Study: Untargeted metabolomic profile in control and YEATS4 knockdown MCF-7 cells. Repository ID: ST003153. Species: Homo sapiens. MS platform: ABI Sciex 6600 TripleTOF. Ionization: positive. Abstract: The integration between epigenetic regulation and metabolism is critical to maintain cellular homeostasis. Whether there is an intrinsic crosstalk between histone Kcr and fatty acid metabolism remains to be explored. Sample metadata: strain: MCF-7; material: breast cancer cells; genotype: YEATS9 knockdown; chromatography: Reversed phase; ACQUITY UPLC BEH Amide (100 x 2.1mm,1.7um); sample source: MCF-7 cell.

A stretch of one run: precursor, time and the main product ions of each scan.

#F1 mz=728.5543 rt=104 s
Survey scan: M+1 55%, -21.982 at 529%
pk 184.0793 100, pk 728.5526 73

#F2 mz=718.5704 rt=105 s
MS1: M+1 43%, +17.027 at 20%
pk 184.0813 100, pk 718.5690 74

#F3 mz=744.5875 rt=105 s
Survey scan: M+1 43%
pk 744.5873 100, pk 184.0813 97, pk 603.5594 6

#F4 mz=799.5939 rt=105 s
pk 744.5873 100, pk 184.0794 51, pk 799.5848 14, pk 603.5560 9

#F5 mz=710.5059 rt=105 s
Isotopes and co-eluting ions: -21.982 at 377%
pk 569.4799 100, pk 710.5147 14, pk 285.2518 9, pk 184.0813 8, pk 186.0831 5

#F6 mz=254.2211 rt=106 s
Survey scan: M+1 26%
pk 67.0576 100, pk 69.0762 50, pk 97.0285 50, pk 131.0471 50, pk 181.9728 50, pk 182.0866 50,
pk 188.2114 50, pk 156.9023 43, pk 157.9391 43, pk 158.2059 43, pk 159.8364 43, pk 160.1332 43,
pk 162.1527 43, pk 164.0804 43, pk 165.8096 43, pk 166.1409 43, pk 168.0684 43, pk 170.1867 43,
pk 172.1116 43, pk 173.1420 43, pk 175.9064 43, pk 179.1515 43, pk 180.0706 43, pk 186.0889 43,
pk 189.9042 43, pk 190.0301 43, pk 190.9475 43, pk 192.9843 43

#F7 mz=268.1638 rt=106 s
pk 123.0797 100, pk 136.0655 100, pk 210.1578 75, pk 238.1431 75, pk 240.1622 75, pk 59.0523 50,
pk 81.0452 50, pk 82.0516 50, pk 122.0761 50, pk 53.9781 25, pk 109.0581 25, pk 109.9876 25,
pk 124.0890 25, pk 125.0536 25, pk 127.1447 25, pk 129.0710 25, pk 136.8716 25, pk 139.0986 25,
pk 140.1015 25, pk 147.8425 25, pk 152.0778 25, pk 158.1989 25, pk 165.0865 25, pk 187.1044 25,
pk 208.2146 25, pk 177.1968 21, pk 179.1458 21, pk 180.9354 21

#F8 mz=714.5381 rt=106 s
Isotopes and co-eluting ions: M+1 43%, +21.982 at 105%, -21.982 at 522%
pk 573.5149 100, pk 184.0794 21, pk 306.2807 5

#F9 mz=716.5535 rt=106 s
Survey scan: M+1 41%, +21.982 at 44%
pk 575.5259 100, pk 184.0813 47, pk 716.5588 22

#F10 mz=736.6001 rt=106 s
pk 595.4971 100, pk 184.0775 51, pk 728.5567 41, pk 736.6055 40, pk 185.0838 13, pk 186.0851 12,
pk 311.2790 7, pk 187.0910 4

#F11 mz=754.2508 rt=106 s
pk 184.0794 100, pk 695.4908 16, pk 571.4906 7, pk 595.4937 6

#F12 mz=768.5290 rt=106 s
pk 754.5760 100, pk 184.0794 32, pk 627.5475 19, pk 695.4797 9, pk 709.4476 7, pk 571.4940 4

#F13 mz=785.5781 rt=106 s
pk 184.0794 100, pk 185.0838 10

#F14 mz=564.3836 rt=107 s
pk 89.0620 100, pk 133.0885 89, pk 177.1163 37, pk 547.3531 33, pk 221.1446 16, pk 45.0344 13,
pk 131.0777 9, pk 87.0469 8, pk 184.0756 8, pk 503.3358 8, pk 265.1744 6, pk 459.2850 6,
pk 120.9947 5, pk 175.1059 5, pk 219.1366 5, pk 309.2121 5, pk 564.3903 5

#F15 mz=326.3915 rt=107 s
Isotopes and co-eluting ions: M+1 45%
pk 326.3896 100, pk 98.9874 40, pk 41.0298 10, pk 59.0512 10, pk 80.9731 10, pk 88.0449 10,
pk 90.8828 10, pk 103.1152 10, pk 214.1349 10, pk 239.9900 10, pk 276.1398 10, pk 283.9051 10,
pk 300.3647 10, pk 316.9803 10, pk 57.0745 9, pk 220.9355 9, pk 222.7545 9, pk 223.2288 9,
pk 224.9645 9, pk 226.0598 9, pk 226.1951 9, pk 231.1552 9, pk 233.0737 9, pk 233.1810 9,
pk 234.0273 9, pk 234.2703 9, pk 238.2710 9, pk 238.8114 9

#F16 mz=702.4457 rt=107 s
pk 184.0793 100, pk 547.4909 6

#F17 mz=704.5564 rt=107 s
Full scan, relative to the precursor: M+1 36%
pk 184.0812 100, pk 704.5520 48

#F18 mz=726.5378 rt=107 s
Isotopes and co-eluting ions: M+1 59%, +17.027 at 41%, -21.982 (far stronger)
pk 704.5557 100, pk 184.0831 64, pk 726.5397 31, pk 667.4518 6

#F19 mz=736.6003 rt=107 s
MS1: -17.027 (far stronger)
pk 736.5975 100, pk 595.5002 97, pk 184.0793 92, pk 185.0817 48, pk 726.5397 33, pk 186.0849 28,
pk 311.2714 11, pk 187.0928 6, pk 667.4446 5, pk 543.4570 4

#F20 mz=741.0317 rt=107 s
pk 600.5247 100, pk 599.5229 65, pk 595.4934 37, pk 736.5823 32, pk 184.0793 24, pk 682.4762 23,
pk 313.2831 16, pk 146.9842 10, pk 185.0798 10, pk 557.4701 10, pk 558.4760 10, pk 681.4633 10,
pk 186.0811 6, pk 239.1004 6, pk 311.2615 6, pk 406.0339 6, pk 476.3520 6, pk 535.4956 6,
pk 536.4912 6, pk 598.6871 6, pk 693.4794 6, pk 730.5530 6, pk 739.2623 6

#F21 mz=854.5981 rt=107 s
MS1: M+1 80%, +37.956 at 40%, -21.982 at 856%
pk 854.6095 100, pk 184.0831 35, pk 740.5468 35, pk 600.5385 28, pk 741.5567 28, pk 599.5264 21,
pk 234.0896 14, pk 394.9614 14, pk 480.3139 14, pk 499.7475 14, pk 756.5883 14, pk 791.4429 14,
pk 836.6321 14, pk 837.6039 14, pk 154.9858 7, pk 175.8206 7, pk 222.0545 7, pk 244.9884 7,
pk 246.9544 7, pk 254.0588 7, pk 278.0183 7, pk 280.1007 7, pk 289.3536 7, pk 378.6820 7,
pk 401.1130 7, pk 426.4587 7, pk 452.3149 7, pk 454.2867 7

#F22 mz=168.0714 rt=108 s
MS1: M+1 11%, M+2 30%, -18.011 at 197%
pk 150.0585 100, pk 94.0667 95, pk 122.0621 58, pk 67.0564 48, pk 106.0658 20, pk 77.0410 10,
pk 53.0385 8, pk 95.0534 6, pk 93.0581 5, pk 65.0394 5, pk 79.0572 4

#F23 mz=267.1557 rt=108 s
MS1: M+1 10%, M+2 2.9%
pk 122.0745 100, pk 81.0452 52, pk 209.1484 28, pk 123.0843 28, pk 124.0936 26, pk 237.1442 22,
pk 239.1569 17, pk 139.1002 13, pk 110.0716 8, pk 221.1487 5, pk 98.9902 5, pk 101.0647 5,
pk 118.0860 5

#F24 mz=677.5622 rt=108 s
pk 184.0793 100, pk 185.0836 21

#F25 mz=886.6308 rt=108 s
pk 184.0793 100, pk 677.5141 38, pk 185.0856 15, pk 308.2711 15, pk 496.7642 15, pk 536.4977 15,
pk 676.4756 15, pk 730.5720 15, pk 842.6469 15, pk 159.0980 8, pk 186.0830 8, pk 189.7704 8,
pk 194.1456 8, pk 207.2564 8, pk 219.7715 8, pk 320.1283 8, pk 354.7147 8, pk 356.8778 8,
pk 368.3529 8, pk 410.7057 8, pk 421.6720 8, pk 422.1512 8, pk 422.3302 8, pk 431.8418 8,
pk 438.0701 8, pk 448.9259 8, pk 460.9880 8, pk 461.4589 8

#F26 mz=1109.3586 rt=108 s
pk 1109.3542 100, pk 732.5714 52, pk 134.1395 35, pk 728.8522 35, pk 734.5812 35, pk 761.6258 35,
pk 764.3121 35, pk 886.6501 35, pk 175.8803 17, pk 184.0584 17, pk 190.8736 17, pk 197.9591 17,
pk 205.1757 17, pk 217.1873 17, pk 280.1830 17, pk 285.7266 17, pk 288.7205 17, pk 295.9796 17,
pk 301.9573 17, pk 397.4062 17, pk 515.9944 17, pk 543.9681 17, pk 705.5297 17, pk 722.3183 17,
pk 731.5599 17, pk 741.4419 17, pk 741.6524 17, pk 752.5425 17

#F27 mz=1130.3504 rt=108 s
pk 1130.3574 100, pk 718.1017 17, pk 1109.3495 17, pk 205.0107 8, pk 231.1253 8, pk 232.9021 8,
pk 263.2827 8, pk 299.7513 8, pk 302.2309 8, pk 310.0428 8, pk 323.7164 8, pk 335.8076 8,
pk 338.7603 8, pk 342.7711 8, pk 346.0652 8, pk 361.0662 8, pk 372.9064 8, pk 377.2585 8,
pk 385.7072 8, pk 393.8813 8, pk 394.3304 8, pk 403.1280 8, pk 406.4616 8, pk 544.3943 8,
pk 692.0553 8, pk 801.5489 8, pk 808.9027 8, pk 810.5543 8

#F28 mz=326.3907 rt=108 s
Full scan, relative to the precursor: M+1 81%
pk 326.3897 100, pk 186.2346 16, pk 78.0471 8, pk 91.8595 8, pk 98.9832 8, pk 115.0107 8,
pk 159.0236 8, pk 178.0959 8, pk 207.8518 8, pk 228.0824 8, pk 234.1693 8, pk 250.7411 8,
pk 265.2842 8, pk 271.1047 8, pk 197.7754 7, pk 198.1431 7, pk 198.8381 7, pk 200.0707 7,
pk 204.9343 7, pk 209.1526 7, pk 209.8584 7, pk 210.7592 7, pk 211.2696 7, pk 211.8972 7,
pk 214.0404 7, pk 217.2558 7, pk 218.1225 7, pk 219.2240 7

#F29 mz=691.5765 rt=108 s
pk 184.0794 100, pk 550.5173 49, pk 185.0799 14, pk 326.3923 7, pk 549.4989 5

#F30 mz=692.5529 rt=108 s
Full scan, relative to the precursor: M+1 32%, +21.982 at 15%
pk 184.0794 100, pk 692.5474 40
